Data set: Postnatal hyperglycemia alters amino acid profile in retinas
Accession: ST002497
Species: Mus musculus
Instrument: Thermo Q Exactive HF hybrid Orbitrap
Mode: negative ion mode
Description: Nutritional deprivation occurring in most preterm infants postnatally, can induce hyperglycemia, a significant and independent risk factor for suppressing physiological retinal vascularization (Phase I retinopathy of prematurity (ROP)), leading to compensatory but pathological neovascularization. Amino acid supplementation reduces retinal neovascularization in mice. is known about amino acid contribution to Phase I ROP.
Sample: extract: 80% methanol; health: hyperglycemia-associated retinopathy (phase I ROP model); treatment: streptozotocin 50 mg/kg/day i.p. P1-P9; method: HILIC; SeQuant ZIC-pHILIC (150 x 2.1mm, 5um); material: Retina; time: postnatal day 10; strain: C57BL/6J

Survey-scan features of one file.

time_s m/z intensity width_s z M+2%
812 317.098 5.2e4 12 1 -
812 252.924 4.2e4 29 - -
812 415.076 3.4e4 12 - -
812 260.125 2.0e4 15 - -
814 182.996 5.3e4 14 - -
814 362.173 2.7e4 11 - -
814 361.924 2.7e4 11 - -
815 481.050 1.0e5 14 1 -
815 558.004 3.4e4 16 - -
816 482.009 7.7e4 15 1 -
816 403.147 4.7e4 11 1 -
816 293.969 4.0e4 14 - -
816 440.027 3.3e4 13 - -
816 179.099 2.3e4 7 - -
816 207.068 2.3e4 11 - -
818 384.032 1.1e5 13 1 -
818 393.007 1.1e5 13 1 -
818 363.048 8.1e4 13 - -
818 725.109 6.5e4 11 1 -
818 536.069 3.9e4 12 - -
818 181.022 3.8e4 15 2 -
818 579.987 3.6e4 15 - -
818 282.084 2.6e4 12 - -
818 94.962 2.5e4 33 - -
818 519.994 2.4e4 15 - -
818 381.985 2.2e4 12 - -
818 94.996 2.1e4 18 - -
819 282.962 4.3e4 12 - -
819 262.962 4.1e4 11 - -
819 320.020 1.8e4 17 - -
822 289.115 1.6e5 14 1 -
822 309.506 4.0e4 13 - -
822 135.000 3.2e4 12 - -
822 105.018 2.3e4 47 - -
822 332.110 2.3e4 12 - -
822 387.092 2.2e4 12 - -
823 500.083 1.6e5 10 1 4
823 356.999 9.8e4 18 1 -
823 742.069 6.1e4 14 1 -
823 175.035 2.0e4 11 - -
824 254.991 8.3e4 14 1 -
828 302.986 5.7e4 14 - -
828 96.951 4.8e4 23 - -
829 511.105 1.3e5 15 1 -
829 423.042 5.6e4 17 - -
829 304.081 4.9e4 14 - -
829 302.010 4.5e4 13 - -
829 403.007 2.9e4 9 - -
829 479.037 2.7e4 13 - -
829 91.039 2.4e4 30 - -
829 378.981 2.3e4 13 - -
831 325.065 1.3e5 14 1 -
831 128.034 1.3e5 19 1 105
831 461.027 1.2e5 15 1 -
831 80.964 9.9e4 63 - -
831 443.016 5.8e4 17 1 28
831 96.008 4.8e4 15 - -
831 96.985 4.0e4 28 - -
831 513.120 3.5e4 15 1 -
831 380.015 3.5e4 18 - -
831 318.094 3.3e4 14 - -
831 347.047 2.1e4 17 - -
831 521.019 2.1e4 15 - -
831 226.035 2.1e4 14 - -
831 108.037 2.0e4 12 - -
832 137.039 1.1e5 12 - -
832 373.065 1.0e5 17 - -
832 154.974 7.6e4 14 - -
832 495.110 6.7e4 17 1 -
832 297.070 6.0e4 15 - -
832 545.103 3.7e4 12 - -
832 350.102 3.1e4 12 - -
832 200.055 3.0e4 13 - -
832 579.179 2.5e4 8 - -
832 184.987 2.3e4 8 - -
832 130.533 2.1e4 9 - -
832 535.118 2.1e4 10 - -
832 244.046 2.0e4 13 - -
833 241.011 1.4e5 15 1 -
833 302.990 4.6e4 14 - -
833 303.181 4.2e4 11 1 -
833 121.051 2.7e4 13 - -
833 186.077 2.4e4 13 - -
833 395.047 2.3e4 17 - -
833 212.036 2.1e4 10 - -
833 115.044 2.0e4 12 - -
833 171.067 2.0e4 13 - -
833 118.040 1.8e4 11 - -
834 109.039 8.0e4 16 - -
834 132.055 5.9e4 13 - -
834 92.024 5.8e4 23 - -
834 145.051 5.7e4 13 - -
834 163.061 4.0e4 13 - -
834 131.035 3.9e4 12 - -
834 136.050 3.7e4 8 - -
834 91.029 3.3e4 16 - -
834 122.035 3.3e4 7 - -
834 133.051 2.6e4 12 - -
834 148.050 2.6e4 15 - -
834 108.019 2.2e4 8 - -
